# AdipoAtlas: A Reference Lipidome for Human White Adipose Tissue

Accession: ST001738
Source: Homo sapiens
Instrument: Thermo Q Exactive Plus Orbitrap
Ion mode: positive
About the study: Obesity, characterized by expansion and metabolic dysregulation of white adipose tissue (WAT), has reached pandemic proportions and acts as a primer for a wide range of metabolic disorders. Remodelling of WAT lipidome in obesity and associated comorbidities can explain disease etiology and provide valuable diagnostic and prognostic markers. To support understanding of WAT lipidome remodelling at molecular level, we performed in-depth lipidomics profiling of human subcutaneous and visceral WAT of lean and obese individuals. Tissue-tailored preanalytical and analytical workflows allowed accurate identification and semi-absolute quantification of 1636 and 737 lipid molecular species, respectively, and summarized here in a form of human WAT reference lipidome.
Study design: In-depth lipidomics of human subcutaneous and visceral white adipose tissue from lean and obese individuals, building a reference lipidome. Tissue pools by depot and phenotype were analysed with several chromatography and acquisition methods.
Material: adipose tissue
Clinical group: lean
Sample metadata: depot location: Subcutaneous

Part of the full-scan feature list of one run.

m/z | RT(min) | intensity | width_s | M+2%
177.055 | 26.93 | 3.5e6 | 12 | -
215.089 | 26.94 | 1.8e6 | 15 | -
226.951 | 26.97 | 5.2e6 | 39 | -
146.980 | 26.97 | 2.4e6 | 9 | -
158.964 | 26.98 | 1.2e6 | 16 | -
144.982 | 27.00 | 5.2e6 | 139 | -
114.092 | 27.00 | 1.8e6 | 19 | -
220.935 | 27.00 | 8.9e5 | 102 | -
216.923 | 27.01 | 1.1e6 | 29 | -
214.095 | 27.02 | 1.9e6 | 11 | -
114.092 | 27.07 | 1.6e6 | 4 | -
121.123 | 27.08 | 1.8e6 | 29 | -
160.023 | 27.10 | 8.0e5 | 3 | -
158.964 | 27.13 | 1.1e6 | 14 | -
146.980 | 27.14 | 2.5e6 | 14 | -
141.000 | 27.14 | 5.9e6 | 4 | -
214.084 | 27.14 | 2.5e6 | 9 | -
159.030 | 27.14 | 1.3e6 | 3 | -
215.089 | 27.15 | 1.9e6 | 11 | -
118.065 | 27.15 | 1.5e6 | 3 | -
164.013 | 27.15 | 1.1e6 | 72 | -
223.096 | 27.16 | 1.7e6 | 5 | -
160.023 | 27.16 | 9.0e5 | 2 | -
177.055 | 27.17 | 3.4e6 | 17 | -
212.074 | 27.17 | 2.7e6 | 12 | -
212.074 | 27.20 | 2.5e6 | 16 | -
114.092 | 27.20 | 1.7e6 | 12 | -
141.000 | 27.23 | 5.4e6 | 2 | -
144.982 | 27.26 | 5.2e6 | 10 | -
125.986 | 27.26 | 1.2e6 | 15 | -
160.023 | 27.26 | 1.0e6 | 6 | -
141.000 | 27.31 | 6.1e6 | 5 | -
103.956 | 27.31 | 1.0e6 | 59 | -
121.123 | 27.33 | 1.9e6 | 3 | -
199.189 | 27.33 | 1.9e6 | 100 | -
223.096 | 27.33 | 1.7e6 | 15 | -
218.084 | 27.33 | 7.9e5 | 403 | -
214.084 | 27.33 | 2.4e6 | 17 | -
114.092 | 27.33 | 1.6e6 | 6 | -
141.000 | 27.34 | 6.1e6 | 4 | -
324.207 | 27.34 | 7.3e5 | 966 | -
158.964 | 27.35 | 1.1e6 | 4 | -
177.055 | 27.36 | 3.6e6 | 15 | -
160.023 | 27.37 | 1.0e6 | 7 | -
149.023 | 27.39 | 3.1e6 | 32 | -
216.096 | 27.40 | 1.7e6 | 543 | -
159.011 | 27.41 | 3.3e6 | 52 | -
214.084 | 27.41 | 2.1e6 | 22 | -
214.085 | 27.42 | 2.0e6 | 9 | -
121.123 | 27.43 | 1.8e6 | 8 | -
145.017 | 27.43 | 1.1e6 | 74 | -
226.951 | 27.44 | 5.6e6 | 5 | -
114.092 | 27.45 | 1.8e6 | 12 | -
362.926 | 27.45 | 1.1e6 | 158 | -
498.901 | 27.45 | 6.7e5 | 160 | -
294.939 | 27.45 | 5.3e5 | 160 | -
430.914 | 27.45 | 1.2e6 | 158 | -
102.128 | 27.45 | 9.9e5 | 39 | -
214.098 | 27.45 | 5.9e5 | 9 | -
103.956 | 27.46 | 1.4e6 | 3 | -
220.934 | 27.46 | 1.2e6 | 23 | -
170.066 | 27.46 | 1.1e6 | 12 | -
189.097 | 27.47 | 1.3e6 | 9 | -
424.897 | 27.47 | 7.6e5 | 13 | -
214.095 | 27.48 | 2.1e6 | 11 | -
272.944 | 27.48 | 5.8e5 | 13 | -
105.954 | 27.49 | 1.2e6 | 2 | -
152.947 | 27.49 | 7.7e5 | 33 | -
164.921 | 27.49 | 7.2e5 | 7 | -
170.066 | 27.50 | 1.4e6 | 9 | 15
356.909 | 27.50 | 6.8e5 | 48 | -
288.922 | 27.51 | 2.3e6 | 12 | -
215.089 | 27.51 | 1.8e6 | 24 | -
252.045 | 27.51 | 1.7e6 | 10 | 11
220.934 | 27.51 | 1.7e6 | 5 | -
233.112 | 27.51 | 5.6e5 | 343 | -
214.095 | 27.52 | 1.8e6 | 15 | -
113.108 | 27.52 | 6.5e5 | 8 | -
215.095 | 27.52 | 5.5e5 | 6 | -
171.186 | 27.52 | 7.2e5 | 5 | -
194.118 | 27.52 | 5.5e5 | 7 | -
189.097 | 27.53 | 1.0e6 | 6 | -
152.947 | 27.53 | 8.6e5 | 9 | -
118.065 | 27.54 | 1.9e6 | 8 | -
350.892 | 27.54 | 1.5e6 | 6 | -
480.850 | 27.54 | 7.3e5 | 6 | -
418.880 | 27.54 | 6.4e5 | 5 | -
123.965 | 27.55 | 4.3e6 | 3 | -
102.092 | 27.55 | 3.3e6 | 20 | -
282.905 | 27.55 | 1.4e6 | 10 | -
300.915 | 27.55 | 6.6e5 | 9 | -
205.075 | 27.56 | 5.3e6 | 4 | -
223.085 | 27.56 | 1.1e6 | 7 | -
542.821 | 27.56 | 5.2e5 | 8 | -
143.997 | 27.58 | 2.6e6 | 4 | -
131.962 | 27.58 | 2.4e6 | 3 | -
133.960 | 27.58 | 9.5e5 | 4 | -
246.101 | 27.58 | 8.0e5 | 9 | -
316.002 | 27.58 | 6.1e5 | 9 | -
183.044 | 27.58 | 5.6e5 | 11 | -
274.975 | 27.59 | 1.1e6 | 8 | -
292.985 | 27.59 | 9.4e5 | 9 | -
233.915 | 27.59 | 7.5e5 | 12 | -
362.886 | 27.59 | 6.6e5 | 10 | -
144.979 | 27.60 | 1.5e6 | 4 | -
232.928 | 27.60 | 1.1e6 | 10 | -
146.977 | 27.60 | 7.0e5 | 7 | -
344.875 | 27.61 | 7.8e5 | 8 | -
412.863 | 27.61 | 7.6e5 | 10 | -
246.876 | 27.61 | 5.3e5 | 13 | -
163.028 | 27.62 | 4.4e6 | 10 | -
204.054 | 27.62 | 1.6e6 | 10 | -
255.944 | 27.62 | 1.4e6 | 12 | -
474.833 | 27.62 | 1.0e6 | 8 | -
214.917 | 27.63 | 2.0e6 | 11 | -
244.879 | 27.63 | 1.3e6 | 12 | -
224.128 | 27.64 | 1.8e6 | 17 | -
159.030 | 27.64 | 9.5e5 | 18 | -
273.955 | 27.64 | 7.7e5 | 9 | -
235.913 | 27.64 | 5.8e5 | 11 | -
143.997 | 27.65 | 2.8e6 | 4 | -
144.985 | 27.65 | 2.2e6 | 5 | -
118.065 | 27.65 | 2.2e6 | 4 | -
149.953 | 27.65 | 1.6e6 | 4 | -
126.990 | 27.65 | 6.1e5 | 13 | -
140.997 | 27.65 | 5.8e5 | 8 | -
227.070 | 27.65 | 5.6e5 | 9 | -
185.023 | 27.65 | 5.4e5 | 13 | -
144.979 | 27.67 | 2.5e6 | 9 | -
242.881 | 27.67 | 1.8e6 | 13 | -
144.976 | 27.67 | 6.9e5 | 6 | -
145.979 | 27.68 | 3.1e6 | 21 | -
165.016 | 27.68 | 1.5e6 | 9 | -
151.950 | 27.68 | 1.0e6 | 10 | -
266.961 | 27.68 | 9.3e5 | 9 | -
268.959 | 27.68 | 6.9e5 | 10 | -
153.948 | 27.68 | 6.4e5 | 13 | -
149.953 | 27.69 | 1.9e6 | 8 | -
190.979 | 27.69 | 1.1e6 | 10 | -
214.085 | 27.69 | 1.0e6 | 10 | -
144.749 | 27.69 | 6.0e5 | 20 | -
252.909 | 27.70 | 2.2e6 | 10 | 92
133.960 | 27.70 | 2.0e6 | 8 | -
224.914 | 27.70 | 1.7e6 | 9 | -
226.913 | 27.70 | 1.6e6 | 9 | -
147.977 | 27.70 | 1.5e6 | 8 | -
192.976 | 27.70 | 7.6e5 | 10 | -
131.962 | 27.71 | 4.2e6 | 14 | -
101.080 | 27.72 | 7.2e5 | 38 | -
147.977 | 27.73 | 1.4e6 | 11 | -
146.977 | 27.73 | 1.2e6 | 4 | -
133.960 | 27.74 | 1.9e6 | 4 | -
278.911 | 27.74 | 5.9e5 | 18 | -
189.980 | 27.75 | 1.2e6 | 27 | -
167.015 | 27.76 | 5.4e5 | 2 | -
148.953 | 27.77 | 1.2e6 | 21 | -
191.978 | 27.77 | 6.0e5 | 19 | -
232.120 | 27.77 | 7.4e5 | 19 | -
122.970 | 27.77 | 6.0e5 | 16 | -
118.065 | 27.81 | 2.2e6 | 4 | -
146.977 | 27.82 | 1.0e6 | 3 | -
214.084 | 27.82 | 9.8e5 | 10 | -
150.951 | 27.82 | 6.2e5 | 21 | -
131.962 | 27.84 | 2.6e6 | 7 | -
214.085 | 27.84 | 8.9e5 | 8 | -
144.985 | 27.85 | 2.0e6 | 6 | -
214.095 | 27.85 | 8.7e5 | 16 | -
100.076 | 27.98 | 5.8e6 | 4 | -
159.030 | 27.98 | 5.5e5 | 6 | -
141.000 | 27.99 | 3.0e6 | 12 | -
214.084 | 27.99 | 7.7e5 | 9 | -
118.065 | 28.00 | 2.3e6 | 5 | -
144.985 | 28.00 | 1.2e6 | 12 | -
131.962 | 28.01 | 1.3e6 | 5 | -
144.979 | 28.03 | 9.7e5 | 7 | -
118.065 | 28.05 | 2.1e6 | 4 | -
145.980 | 28.06 | 9.3e5 | 3 | -
100.076 | 28.08 | 5.9e6 | 8 | -
102.092 | 28.08 | 2.1e6 | 23 | -
214.084 | 28.12 | 7.5e5 | 2 | -
125.986 | 28.13 | 2.7e6 | 4 | -
123.965 | 28.14 | 3.5e6 | 10 | -
145.979 | 28.14 | 9.2e5 | 13 | -
125.986 | 28.17 | 2.5e6 | 5 | -
199.189 | 28.18 | 1.4e6 | 3 | -
114.092 | 28.19 | 8.2e5 | 30 | -
214.084 | 28.20 | 9.1e5 | 6 | -
118.065 | 28.22 | 2.2e6 | 6 | -
144.985 | 28.22 | 6.2e5 | 6 | -
141.000 | 28.23 | 3.2e6 | 9 | -
164.921 | 28.23 | 5.6e5 | 17 | -
121.966 | 28.24 | 5.3e6 | 26 | -
214.084 | 28.27 | 6.1e5 | 8 | -
210.058 | 28.28 | 7.6e5 | 35 | -
100.076 | 28.29 | 5.8e6 | 12 | -
125.986 | 28.30 | 2.3e6 | 6 | -
141.000 | 28.31 | 2.6e6 | 6 | -
123.965 | 28.31 | 2.3e6 | 19 | -
118.065 | 28.31 | 2.3e6 | 9 | -
147.984 | 28.31 | 1.4e6 | 4 | -
